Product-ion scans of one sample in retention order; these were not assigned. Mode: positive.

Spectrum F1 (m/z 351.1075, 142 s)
164.180 ... 13, 171.160 ... 19, 172.144 ... 23, 191.060 ... 11, 192.015 ... 21, 209.173 ... 19, 210.114 ... 78, 211.176 ... 100, 218.169 ... 19, 219.245 ... 20, 291.333 ... 17, 293.019 ... 14, 304.273 ... 34, 305.354 ... 24, 309.200 ... 10, 331.405 ... 24, 332.341 ... 82, 333.254 ... 65.

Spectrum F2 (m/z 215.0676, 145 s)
71.102 ... 7, 83.040 ... 17, 96.959 ... 10, 101.042 ... 26, 119.004 ... 100, 164.994 ... 11, 183.142 ... 4, 197.126 ... 3.

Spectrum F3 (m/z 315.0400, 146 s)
187.114 ... 12, 219.064 ... 6, 254.157 ... 27, 255.105 ... 9, 283.029 ... 100, 284.007 ... 3, 287.076 ... 45, 287.780 ... 4, 297.069 ... 96, 298.239 ... 7.

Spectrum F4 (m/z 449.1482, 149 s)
260.993 ... 9, 337.024 ... 50, 393.086 ... 100, 449.142 ... 11.

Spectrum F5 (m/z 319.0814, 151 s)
136.918 ... 42, 160.837 ... 17, 182.901 ... 15, 191.117 ... 32, 201.059 ... 33, 207.169 ... 17, 221.050 ... 39, 233.258 ... 14, 243.276 ... 21, 259.069 ... 100, 273.166 ... 16, 277.139 ... 38, 278.914 ... 73, 283.139 ... 17, 287.280 ... 36, 300.118 ... 41, 301.339 ... 99, 302.300 ... 82.

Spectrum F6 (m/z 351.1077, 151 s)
150.081 ... 19, 169.055 ... 19, 171.120 ... 100, 172.122 ... 37.

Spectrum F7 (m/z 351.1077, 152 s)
124.028 ... 7, 137.055 ... 6, 153.009 ... 10, 172.082 ... 31, 205.110 ... 6, 210.149 ... 26, 211.067 ... 32, 218.156 ... 29, 219.145 ... 12, 249.189 ... 6, 253.169 ... 6, 273.182 ... 7, 291.183 ... 10, 293.047 ... 44, 309.066 ... 24, 318.914 ... 14, 333.188 ... 100, 345.049 ... 20.

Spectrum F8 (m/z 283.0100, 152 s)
89.039 ... 54, 132.988 ... 95, 177.051 ... 100, 195.015 ... 19, 221.044 ... 12, 239.146 ... 18, 265.135 ... 27.

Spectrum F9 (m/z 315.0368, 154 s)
187.173 ... 9, 218.984 ... 4, 254.171 ... 12, 255.108 ... 3, 282.988 ... 100, 287.144 ... 10, 297.072 ... 22, 298.219 ... 3.

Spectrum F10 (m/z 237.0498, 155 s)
104.067 ... 42, 105.140 ... 4, 109.089 ... 3, 118.943 ... 13, 136.990 ... 5, 146.038 ... 4, 163.154 ... 10, 164.181 ... 17, 176.969 ... 11, 179.169 ... 10, 193.128 ... 4, 193.916 ... 4, 195.217 ... 5, 205.072 ... 100, 205.855 ... 4, 209.153 ... 7, 218.172 ... 12, 219.129 ... 46.

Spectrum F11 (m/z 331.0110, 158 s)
128.954 ... 3, 145.104 ... 47, 167.007 ... 5, 186.058 ... 71, 187.061 ... 4, 249.062 ... 3, 249.107 ... 4, 258.098 ... 5, 331.011 ... 100.

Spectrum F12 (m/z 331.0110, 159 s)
186.163 ... 27, 187.137 ... 9, 199.147 ... 6, 203.039 ... 9, 207.196 ... 25, 240.161 ... 7, 243.156 ... 5, 249.000 ... 78, 253.182 ... 23, 254.175 ... 6, 271.138 ... 19, 273.208 ... 6, 285.321 ... 10, 298.146 ... 17, 299.158 ... 100, 301.124 ... 6, 312.139 ... 9, 313.228 ... 31.

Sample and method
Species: Homo sapiens
Acquired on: LTQ Velos ETD
Material: blood plasma
Clinical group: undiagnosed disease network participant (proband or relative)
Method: LC-MS/MS lipidomics positive mode
Title: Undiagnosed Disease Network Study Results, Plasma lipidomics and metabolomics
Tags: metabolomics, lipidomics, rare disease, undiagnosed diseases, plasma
